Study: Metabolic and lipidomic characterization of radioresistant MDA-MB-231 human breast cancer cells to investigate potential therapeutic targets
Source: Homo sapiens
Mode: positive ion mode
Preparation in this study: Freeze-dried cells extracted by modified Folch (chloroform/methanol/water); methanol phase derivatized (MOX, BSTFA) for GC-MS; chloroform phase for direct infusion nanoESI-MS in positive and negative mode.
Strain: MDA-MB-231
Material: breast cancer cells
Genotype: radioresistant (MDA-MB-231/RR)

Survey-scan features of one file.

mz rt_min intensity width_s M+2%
813.1 0.73 1.7e4 6 -
773.1 0.73 1.7e4 1 -
1040.3 0.73 1.7e4 2 -
748.6 0.73 1.7e4 3 -
687.8 0.73 1.7e4 3 -
680.4 0.73 1.6e4 2 -
646.9 0.73 1.5e4 1 -
902.5 0.73 1.5e4 3 -
1058.7 0.73 1.4e4 1 -
617.1 0.73 1.3e4 1 -
601.0 0.73 1.3e4 3 -
956.7 0.73 1.3e4 1 -
827.2 0.73 1.3e4 2 -
605.7 0.73 1.3e4 2 -
811.0 0.73 1.3e4 1 -
657.6 0.73 1.2e4 1 -
798.1 0.73 2.2e4 3 -
705.2 0.73 2.1e4 5 -
774.1 0.73 1.9e4 2 -
797.8 0.73 1.7e4 2 -
1033.0 0.73 1.7e4 2 -
537.2 0.73 1.6e4 2 -
919.8 0.73 1.5e4 1 -
1038.2 0.73 1.5e4 3 -
824.4 0.73 1.5e4 2 -
1037.7 0.73 1.5e4 3 -
807.5 0.73 1.5e4 1 -
750.4 0.73 1.4e4 2 -
878.4 0.73 1.4e4 1 -
827.5 0.73 1.4e4 0 -
959.9 0.73 1.3e4 2 -
685.1 0.74 2.6e4 4 -
782.7 0.74 2.6e4 4 -
815.5 0.74 2.5e4 2 -
808.7 0.74 2.5e4 5 -
627.1 0.74 2.4e4 3 -
850.6 0.74 2.4e4 1 -
778.0 0.74 2.1e4 5 -
703.0 0.74 2.0e4 2 -
805.5 0.74 1.9e4 1 -
835.2 0.74 1.8e4 3 -
550.3 0.74 1.4e4 1 -
752.2 0.74 1.3e4 1 -
600.2 0.74 1.2e4 1 -
532.3 0.74 2.6e4 3 -
960.9 0.74 2.3e4 1 -
763.6 0.74 1.7e4 3 -
781.6 0.74 1.6e4 3 -
716.0 0.74 1.6e4 0 -
1105.0 0.74 1.5e4 1 -
1028.3 0.74 1.5e4 2 -
1087.8 0.74 1.5e4 2 -
1026.0 0.74 1.3e4 1 -
633.3 0.74 1.3e4 1 -
1170.3 0.74 1.3e4 2 -
658.8 0.74 1.2e4 1 -
1073.5 0.74 1.2e4 1 -
1044.5 0.74 1.2e4 1 -
768.5 0.74 2.6e4 2 -
585.5 0.74 2.4e4 2 -
1036.5 0.74 2.2e4 9 -
579.7 0.74 2.2e4 10 -
590.9 0.74 2.2e4 9 -
785.3 0.74 2.0e4 2 -
794.6 0.74 1.8e4 5 -
1040.5 0.74 1.7e4 2 -
662.5 0.74 1.7e4 1 -
823.6 0.74 1.6e4 4 -
808.9 0.74 1.5e4 2 -
630.6 0.74 1.5e4 1 -
1168.6 0.74 1.4e4 1 -
960.2 0.74 1.4e4 2 -
922.3 0.74 1.4e4 2 -
550.8 0.74 1.4e4 2 -
810.6 0.74 2.7e4 5 -
748.2 0.74 2.6e4 2 -
720.0 0.74 2.5e4 1 -
612.3 0.74 2.2e4 1 -
563.4 0.74 2.2e4 1 -
586.0 0.74 2.1e4 2 -
687.5 0.74 1.8e4 4 -
1100.3 0.74 1.6e4 1 -
773.2 0.74 1.5e4 1 -
766.5 0.74 1.5e4 1 -
827.9 0.74 1.4e4 3 -
628.0 0.74 1.4e4 1 -
775.8 0.74 1.4e4 2 -
960.4 0.74 1.4e4 1 -
851.5 0.74 1.3e4 1 -
693.9 0.74 1.2e4 1 -
805.4 0.74 2.7e4 4 -
776.9 0.74 2.4e4 6 -
815.2 0.74 2.1e4 1 -
1169.3 0.74 2.0e4 2 -
1042.9 0.74 2.0e4 2 -
627.6 0.74 1.9e4 1 -
1041.8 0.74 1.8e4 2 -
810.8 0.74 1.8e4 1 -
835.3 0.74 1.6e4 1 -
618.1 0.74 1.6e4 1 -
